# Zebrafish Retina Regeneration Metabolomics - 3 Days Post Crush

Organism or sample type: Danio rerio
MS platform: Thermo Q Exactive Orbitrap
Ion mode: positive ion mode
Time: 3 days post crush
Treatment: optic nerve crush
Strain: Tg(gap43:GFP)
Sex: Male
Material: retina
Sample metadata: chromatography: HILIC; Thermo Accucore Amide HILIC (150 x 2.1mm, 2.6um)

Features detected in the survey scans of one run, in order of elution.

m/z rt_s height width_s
129.091 195 1.5e5 86
125.096 195 1.5e5 35
316.321 195 1.4e5 50
280.162 195 1.2e5 23
243.170 195 1.2e5 8
322.077 196 1.8e5 18
153.127 196 1.8e5 75
238.093 197 1.2e6 19
324.093 197 2.8e5 20
155.107 197 1.7e5 46
210.036 197 1.6e5 13
138.066 197 1.4e5 10
162.058 197 1.3e5 13
258.108 197 1.3e5 8
153.041 198 2.9e6 7
188.054 198 2.9e6 16
175.023 198 4.8e5 13
158.129 198 3.3e5 9
631.122 198 2.8e5 9
112.051 198 2.5e5 17
142.047 198 1.7e5 14
130.086 200 2.8e6 10
226.082 200 4.6e5 12
119.049 200 3.6e5 12
221.153 200 3.4e5 77
353.119 200 1.3e5 12
169.105 201 2.7e6 12
333.167 201 2.0e6 7
100.113 201 1.4e6 8
900.551 201 8.4e5 7
331.137 201 6.5e5 9
287.160 201 2.4e5 7
247.165 201 2.0e5 17
168.098 201 1.8e5 6
269.020 201 1.6e5 10
194.118 201 1.4e5 23
83.086 201 1.4e5 28
288.192 201 1.2e5 5
118.123 202 1.3e6 8
146.092 202 1.1e6 12
348.191 202 5.2e5 6
149.117 202 4.9e5 12
189.123 202 3.2e5 16
136.052 202 2.3e5 8
267.181 202 1.9e5 5
239.097 202 1.4e5 18
391.147 202 1.3e5 4
318.264 202 1.3e5 10
120.056 203 2.8e6 5
167.069 203 1.3e6 15
260.075 203 6.4e5 12
204.028 203 1.9e5 15
250.104 204 1.8e6 5
85.085 204 5.3e5 62
339.141 204 4.0e5 6
151.096 204 3.0e5 15
343.295 204 2.9e5 6
197.005 204 2.6e5 15
168.077 204 1.7e5 13
402.212 204 1.6e5 4
479.089 204 1.3e5 9
233.124 205 1.8e6 14
526.292 205 9.3e5 6
201.123 205 8.7e5 17
163.133 205 4.8e5 69
832.585 205 4.7e5 4
223.063 205 3.2e5 61
235.169 205 3.0e5 141
272.086 205 2.1e5 4
856.581 205 2.0e5 9
101.096 205 1.6e5 35
139.039 205 1.5e5 13
307.206 205 1.5e5 8
182.137 205 1.4e5 8
212.128 205 1.3e5 15
169.122 205 1.2e5 24
113.108 206 4.8e5 179
111.092 206 4.1e5 15
328.248 206 3.2e5 5
274.201 206 2.7e5 12
214.155 206 2.2e5 7
127.112 206 1.6e5 65
806.569 207 2.9e6 5
834.600 207 1.6e6 5
212.103 207 7.8e5 10
828.551 207 4.4e5 5
99.043 207 2.9e5 7
137.132 207 2.7e5 109
109.084 207 2.3e5 30
311.153 207 2.3e5 10
137.107 207 2.0e5 9
350.206 207 1.9e5 9
151.123 207 1.5e5 18
236.164 207 1.5e5 13
378.148 207 1.4e5 5
123.117 207 1.4e5 111
181.133 208 1.0e6 10
227.119 208 8.5e5 7
83.061 208 3.7e5 55
780.553 208 2.8e5 4
227.115 208 2.2e5 5
86.072 209 2.0e6 8
152.022 209 6.5e5 8
144.138 209 5.4e5 10
789.560 209 2.1e5 8
111.044 209 1.9e5 20
87.726 209 1.7e5 9
150.027 209 1.7e5 174
87.727 209 1.4e5 19
226.118 209 1.3e5 9
228.122 210 2.7e6 8
287.150 210 6.9e5 6
307.065 210 4.4e5 5
789.537 210 3.3e5 7
99.043 210 3.3e5 6
111.117 210 3.0e5 149
194.007 210 1.6e5 6
81.070 210 1.3e5 59
104.071 211 1.1e6 4
296.125 211 1.1e6 4
138.103 211 8.8e5 9
192.159 211 4.7e5 9
116.017 211 2.8e5 156
188.164 211 2.1e5 9
179.107 211 2.1e5 39
87.725 211 1.6e5 12
87.729 211 1.3e5 9
115.073 212 1.1e6 6
98.072 212 2.6e5 6
87.728 212 2.1e5 6
247.227 212 2.1e5 57
312.217 212 2.0e5 5
782.566 212 2.0e5 8
732.553 212 1.8e5 6
289.047 213 1.3e6 14
760.585 213 1.1e6 6
281.161 213 1.1e6 5
756.551 213 2.2e5 9
300.217 213 1.8e5 6
151.079 214 4.7e5 4
151.072 214 4.3e5 5
706.538 214 3.8e5 5
151.071 214 2.0e5 9
265.121 214 2.0e5 15
287.160 214 1.6e5 5
123.081 214 1.4e5 9
277.201 214 1.4e5 36
125.071 214 1.3e5 18
186.076 214 1.2e5 17
332.331 214 1.2e5 49
734.569 215 1.4e6 6
152.107 215 5.3e5 26
119.049 215 4.8e5 6
498.803 215 3.8e5 6
304.140 215 3.5e5 5
136.052 215 2.8e5 7
217.014 215 2.4e5 23
332.871 215 2.2e5 10
128.082 215 1.5e5 7
170.106 215 1.5e5 6
124.103 215 1.2e5 32
288.217 215 1.2e5 5
169.105 216 3.0e6 8
164.093 216 7.7e5 6
121.065 216 6.3e5 5
259.104 216 5.5e5 8
118.086 216 5.3e5 8
204.087 216 4.2e5 16
101.060 216 4.1e5 8
343.295 216 2.9e5 4
361.175 216 2.7e5 27
788.616 216 2.6e5 8
236.113 216 2.3e5 12
175.023 216 1.4e5 10
279.093 216 1.3e5 37
129.091 216 1.3e5 51
144.982 217 2.6e6 28
219.113 217 8.4e5 6
182.118 217 8.3e5 6
298.114 217 4.9e5 12
134.071 217 4.9e5 8
258.095 217 4.2e5 14
205.097 217 3.1e5 4
212.078 217 2.8e5 8
125.107 218 1.6e6 9
182.067 218 7.5e5 8
197.114 218 3.0e5 7
138.091 218 2.3e5 7
170.092 218 2.1e5 6
194.067 218 2.0e5 13
191.093 218 1.6e5 7
149.107 218 1.2e5 7
134.081 219 1.1e6 5
159.028 219 6.8e5 17
154.072 219 6.2e5 7
115.050 219 6.2e5 7
180.052 219 4.5e5 15
321.042 219 4.4e5 12
286.201 219 4.0e5 6
207.113 219 3.8e5 6
